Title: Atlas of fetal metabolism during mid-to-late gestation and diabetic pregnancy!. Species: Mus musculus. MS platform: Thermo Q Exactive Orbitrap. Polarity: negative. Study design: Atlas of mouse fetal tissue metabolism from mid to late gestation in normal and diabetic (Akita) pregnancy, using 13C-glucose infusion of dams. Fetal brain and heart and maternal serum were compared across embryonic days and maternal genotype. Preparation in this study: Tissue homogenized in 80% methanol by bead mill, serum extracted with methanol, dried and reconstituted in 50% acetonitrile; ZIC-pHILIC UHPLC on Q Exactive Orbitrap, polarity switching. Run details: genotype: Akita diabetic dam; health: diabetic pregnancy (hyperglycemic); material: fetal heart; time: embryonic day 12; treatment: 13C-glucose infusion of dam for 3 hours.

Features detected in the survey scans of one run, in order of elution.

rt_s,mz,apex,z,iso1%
296,192.032,4.0e4,-,-
296,108.011,3.9e4,-,-
296,357.132,1.8e4,-,-
296,104.034,1.5e4,-,-
296,82.028,1.4e4,-,-
296,418.181,1.3e4,-,-
299,189.039,1.7e5,-,-
299,126.903,1.6e5,-,-
299,203.066,1.0e5,-,-
299,225.063,7.7e4,-,-
299,130.049,7.1e4,-,-
299,274.080,6.6e4,2,26
299,414.168,4.3e4,-,-
299,233.065,3.3e4,-,-
299,320.160,2.7e4,-,-
299,182.056,2.2e4,-,-
299,155.033,2.2e4,-,-
299,171.028,2.1e4,-,-
299,176.001,1.9e4,-,-
299,117.073,1.7e4,-,-
299,321.057,1.6e4,-,-
299,305.011,1.6e4,-,-
299,203.091,1.5e4,-,-
299,308.056,1.4e4,-,-
299,237.054,1.2e4,-,-
299,154.061,1.0e4,-,-
303,284.014,1.1e5,-,-
303,173.080,7.8e4,-,-
303,158.044,4.9e4,-,-
303,388.117,4.8e4,-,-
303,376.099,3.2e4,-,-
303,467.116,3.1e4,-,-
303,316.115,3.1e4,-,-
303,182.996,3.0e4,-,-
303,182.946,2.6e4,-,-
303,549.166,2.2e4,-,-
303,155.045,1.9e4,-,-
303,94.991,1.8e4,-,-
303,307.138,1.5e4,-,-
306,129.018,2.0e5,-,-
306,80.973,1.1e5,-,-
306,344.074,1.1e5,1,13
306,632.170,8.6e4,-,-
306,346.089,8.5e4,-,-
306,399.116,7.5e4,-,-
306,403.111,7.2e4,-,-
306,389.084,5.9e4,-,-
306,425.108,5.7e4,-,-
306,337.043,5.6e4,-,-
306,437.167,3.7e4,-,-
306,355.054,3.4e4,-,-
306,516.159,3.1e4,-,-
306,433.121,2.9e4,-,-
306,182.930,2.8e4,-,-
306,461.116,2.4e4,-,-
306,404.166,2.4e4,-,-
306,227.139,2.2e4,-,-
306,193.034,2.0e4,-,-
306,446.178,1.8e4,-,-
306,405.115,1.7e4,-,-
306,173.007,1.3e4,-,-
306,123.032,1.2e4,-,-
306,393.079,1.2e4,-,-
309,199.024,1.4e5,-,-
309,298.962,8.1e4,-,-
309,199.074,7.4e4,-,-
309,102.018,7.3e4,-,-
309,325.035,6.5e4,-,-
309,422.141,4.7e4,-,-
309,236.992,4.4e4,-,-
309,434.158,3.9e4,-,-
309,537.086,3.7e4,-,-
309,136.039,3.0e4,-,-
309,182.928,2.5e4,-,-
309,249.148,2.4e4,-,-
309,358.089,2.3e4,-,-
309,293.113,2.3e4,-,-
309,99.007,2.1e4,-,-
309,429.048,1.7e4,-,-
309,738.184,1.6e4,-,-
309,248.079,1.6e4,-,-
312,407.067,1.5e5,-,-
312,443.045,9.7e4,-,-
312,265.008,9.7e4,-,-
312,225.033,9.2e4,-,-
312,477.058,9.1e4,-,-
312,643.089,8.8e4,-,-
312,182.954,7.7e4,-,-
312,632.149,7.0e4,-,-
312,323.019,6.3e4,-,-
312,599.125,5.8e4,-,-
312,203.029,5.4e4,-,-
312,78.957,5.2e4,-,-
312,204.029,4.3e4,-,-
312,716.204,4.2e4,-,-
312,406.070,3.9e4,-,-
312,217.107,3.5e4,-,-
312,503.054,3.5e4,-,-
312,99.771,3.4e4,-,-
312,132.101,2.9e4,-,-
312,607.111,2.6e4,-,-
312,184.951,2.5e4,-,-
312,224.037,2.5e4,-,-
312,302.014,2.3e4,-,-
312,208.060,2.2e4,-,-
312,459.047,2.0e4,-,-
312,77.013,1.8e4,-,-
312,569.162,1.5e4,-,-
312,261.148,1.5e4,-,-
315,610.168,1.7e5,1,24
315,122.974,1.5e5,-,-
315,199.111,1.1e5,-,-
315,399.052,1.0e5,-,-
315,199.017,9.4e4,-,-
315,187.060,9.2e4,-,-
315,303.010,8.1e4,-,-
315,199.021,7.3e4,-,-
315,297.013,5.3e4,-,-
315,259.129,5.0e4,-,-
315,821.152,5.0e4,-,-
315,843.133,4.6e4,-,-
315,315.002,4.0e4,-,-
315,633.173,3.9e4,-,-
315,425.077,3.3e4,-,-
315,810.213,2.7e4,-,-
315,637.078,2.2e4,-,-
315,497.058,2.1e4,-,-
315,865.114,1.9e4,-,-
315,229.047,1.7e4,-,-
315,154.049,1.6e4,-,-
315,821.255,1.4e4,-,-
315,278.069,1.3e4,-,-
318,199.054,9.1e4,-,-
318,191.048,6.1e4,-,-
318,832.195,5.2e4,-,-
318,437.038,3.8e4,-,-
318,254.994,3.2e4,-,-
318,129.034,3.2e4,-,-
318,854.175,2.7e4,-,-
318,629.093,2.7e4,-,-
318,182.979,2.5e4,-,-
318,157.024,2.2e4,-,-
318,180.032,1.8e4,-,-
318,172.997,1.8e4,-,-
318,433.019,1.7e4,-,-
318,142.086,1.7e4,-,-
318,236.173,1.5e4,-,-
318,113.034,1.2e4,-,-
318,141.018,1.1e4,-,-
321,198.960,1.1e5,-,-
321,99.007,9.0e4,-,-
321,182.971,7.2e4,-,-
321,413.045,5.2e4,-,-
321,182.897,4.5e4,-,-
321,190.948,3.9e4,-,-
321,621.210,2.4e4,-,-
321,613.089,2.3e4,-,-
321,398.052,2.3e4,-,-
321,519.039,2.2e4,-,-
321,191.090,2.2e4,-,-
321,254.571,2.2e4,-,-
321,843.236,1.9e4,-,-
321,128.979,1.9e4,-,-
321,633.151,1.3e4,-,-
324,199.064,1.6e5,-,-
324,182.936,8.8e4,-,-
324,391.031,7.1e4,-,-
324,324.051,5.8e4,-,-
324,408.071,3.4e4,-,-
324,184.932,3.1e4,-,-
324,166.030,2.9e4,-,-
324,346.033,2.5e4,-,-
324,465.026,1.9e4,-,-
324,239.016,1.8e4,-,-
324,109.039,1.5e4,-,-
324,221.080,1.4e4,-,-
324,200.001,1.3e4,-,-
324,444.048,1.3e4,-,-
328,576.161,7.6e4,1,25
328,198.963,7.0e4,-,-
328,191.009,6.1e4,-,-
328,208.027,3.7e4,-,-
328,93.044,3.6e4,-,-
328,480.112,3.0e4,-,-
328,402.106,2.6e4,-,-
328,442.122,2.5e4,-,-
328,129.013,2.5e4,-,-
328,286.990,2.4e4,-,-
328,363.105,2.3e4,-,-
328,654.131,2.1e4,-,-
328,111.007,2.0e4,-,-
328,217.015,1.8e4,-,-
328,171.040,1.7e4,-,-
328,94.991,1.5e4,-,-
328,412.108,1.0e4,-,-
328,172.096,1.0e4,-,-
331,127.075,9.2e4,-,-
331,388.080,7.6e4,-,-
331,173.055,7.1e4,-,-
331,261.011,6.6e4,-,-
331,420.126,6.6e4,-,-
331,485.280,5.8e4,1,35
331,280.068,4.6e4,-,-
331,351.069,4.2e4,-,-
331,393.115,3.1e4,-,-
331,432.105,2.5e4,-,-
331,184.952,2.5e4,-,-
331,279.097,2.1e4,-,-
331,164.091,2.1e4,-,-
331,373.100,2.1e4,-,-
331,598.143,2.0e4,-,-
331,264.059,2.0e4,-,-
331,454.087,1.8e4,-,-
331,125.096,1.5e4,-,-
331,339.198,1.5e4,-,-
331,643.192,1.1e4,-,-
334,443.105,1.9e5,1,19
334,294.992,1.8e5,-,-
334,373.001,1.1e5,-,-
334,152.994,6.7e4,-,-
334,152.533,5.7e4,-,-
334,374.101,4.8e4,-,-
334,241.049,4.7e4,-,-
334,146.081,3.9e4,-,-
334,435.087,3.8e4,-,-
334,220.081,3.2e4,-,-
334,326.983,3.1e4,-,-
334,213.000,2.9e4,-,-
334,318.995,2.2e4,-,-
334,305.001,2.2e4,-,-
334,335.094,2.0e4,-,-
334,191.055,1.9e4,-,-
334,312.101,1.5e4,-,-
337,433.121,8.4e4,-,-
337,230.009,8.0e4,-,-
337,215.055,5.7e4,-,-
337,293.996,4.3e4,-,-
337,480.138,4.3e4,-,-
337,239.565,3.8e4,-,-
337,155.010,3.7e4,-,-
337,372.969,3.5e4,-,-
337,398.099,3.5e4,-,-
337,128.070,3.4e4,-,-
337,356.090,3.4e4,-,-
337,191.088,3.1e4,-,-
337,277.128,1.8e4,-,-
337,330.998,1.7e4,-,-
337,329.086,1.6e4,-,-
337,215.022,1.5e4,-,-
337,110.034,1.4e4,-,-
337,316.043,1.2e4,-,-
337,371.973,1.0e4,-,-
337,476.169,1.0e4,-,-
340,183.028,6.8e4,-,-
340,185.055,3.4e4,-,-
340,171.076,2.6e4,-,-
340,116.103,2.4e4,-,-
340,185.027,2.3e4,-,-
340,166.110,2.3e4,-,-
340,156.942,2.1e4,-,-
340,350.039,2.0e4,-,-
340,265.043,2.0e4,-,-
340,215.034,1.9e4,-,-
340,204.912,1.6e4,-,-
340,247.118,1.3e4,-,-
340,225.076,9.7e3,-,-
344,150.040,1.2e5,-,-
344,151.024,9.9e4,-,-
344,233.077,9.4e4,-,-
344,168.076,9.3e4,-,-
344,152.001,8.3e4,-,-
344,122.966,8.1e4,-,-
344,140.985,8.1e4,-,-
344,784.147,7.7e4,1,33
344,192.086,6.4e4,-,-
344,377.140,5.2e4,-,-
344,143.045,4.5e4,-,-
344,188.938,4.3e4,-,-
344,290.028,3.6e4,-,-
344,391.570,3.6e4,-,-
344,215.046,3.2e4,-,-
344,296.072,3.1e4,-,-
344,272.018,3.1e4,-,-
344,140.977,2.8e4,-,-
344,312.010,2.4e4,-,-
344,172.023,2.4e4,-,-
344,421.166,2.0e4,-,-
344,228.931,1.8e4,-,-
344,237.043,1.5e4,-,-
344,206.949,1.5e4,-,-
344,302.134,1.4e4,-,-
344,361.149,1.4e4,-,-
344,134.960,1.2e4,-,-
347,206.045,1.6e5,-,-
347,189.075,1.3e5,1,11
347,250.035,1.3e5,-,-
347,420.143,1.2e5,1,20
347,165.075,6.1e4,-,-
347,184.966,6.1e4,-,-
347,206.065,3.1e4,-,-
347,355.096,2.8e4,-,-
347,166.956,2.8e4,-,-
347,198.953,1.9e4,-,-
347,166.021,1.8e4,-,-
347,238.092,1.6e4,-,-
347,149.059,1.3e4,-,-
347,138.940,1.2e4,-,-
347,266.010,1.1e4,-,-
347,242.113,1.1e4,-,-
347,121.039,1.0e4,-,-
347,183.101,1.0e4,-,-
350,135.043,1.2e5,-,-
350,143.033,9.4e4,-,-
350,145.049,7.1e4,-,-
350,192.050,6.8e4,-,-
350,217.070,2.9e4,-,-
350,201.086,2.7e4,-,-
350,189.003,2.5e4,-,-
350,177.039,2.5e4,-,-
350,205.081,2.5e4,-,-
350,154.024,2.0e4,-,-
350,218.029,2.0e4,-,-
350,245.065,1.8e4,-,-
350,256.048,1.6e4,-,-
350,209.089,1.6e4,-,-
350,241.071,1.4e4,-,-
350,342.133,1.4e4,-,-
350,298.059,1.3e4,-,-
353,128.009,1.1e5,-,-
353,182.954,7.8e4,-,-
353,187.107,7.5e4,-,-
353,131.045,7.3e4,-,-
353,88.039,6.3e4,-,-
353,215.091,5.4e4,-,-
353,193.049,4.9e4,-,-
353,200.022,4.8e4,-,-
353,145.060,4.4e4,-,-
353,263.112,3.8e4,-,-
353,152.020,2.6e4,-,-
353,114.022,2.6e4,-,-
353,343.062,1.7e4,-,-
353,188.023,1.5e4,-,-
353,386.180,1.3e4,-,-
353,251.100,1.3e4,-,-
353,165.996,1.3e4,-,-
353,224.091,1.0e4,-,-
357,270.064,1.9e5,-,-
357,132.029,1.1e5,-,-
357,413.135,9.7e4,-,-
357,242.040,9.7e4,-,-
357,172.956,9.5e4,-,-
357,300.038,5.2e4,-,-
357,354.030,4.1e4,-,-
357,405.103,4.1e4,-,-
357,182.930,3.6e4,-,-
357,308.056,3.6e4,-,-
357,233.102,3.5e4,-,-
357,135.021,3.5e4,-,-
357,212.022,3.3e4,-,-
357,308.012,3.0e4,-,-
357,300.024,2.8e4,-,-
357,166.077,2.5e4,-,-
357,218.021,2.4e4,-,-
357,154.047,2.4e4,-,-
357,602.240,2.3e4,-,-
357,369.109,2.2e4,-,-
357,241.093,2.2e4,-,-
357,336.059,2.1e4,-,-
357,317.110,2.0e4,-,-
357,277.085,2.0e4,-,-
357,435.116,2.0e4,-,-
357,172.045,2.0e4,-,-
357,162.039,1.9e4,-,-
357,238.030,1.8e4,-,-
357,233.065,1.8e4,-,-
357,258.181,1.8e4,-,-
357,260.012,1.8e4,-,-
357,154.946,1.7e4,-,-
357,121.043,1.6e4,-,-
357,163.038,1.6e4,-,-
357,339.092,1.6e4,-,-
357,310.128,1.4e4,-,-
357,251.040,1.4e4,-,-
360,170.995,2.0e5,1,6
360,383.121,1.6e5,1,21
360,282.083,1.2e5,1,13
360,334.990,4.8e4,-,-
360,166.016,3.8e4,-,-
360,348.085,2.3e4,-,-
360,174.076,2.1e4,-,-
360,142.013,2.0e4,-,-
360,238.006,1.5e4,-,-
363,137.035,1.7e5,-,-
363,167.012,1.3e5,-,-
363,137.985,6.6e4,-,-
363,114.041,4.3e4,-,-
363,362.076,2.9e4,-,-
363,114.059,2.5e4,-,-
363,252.065,2.5e4,-,-
363,231.086,2.0e4,-,-
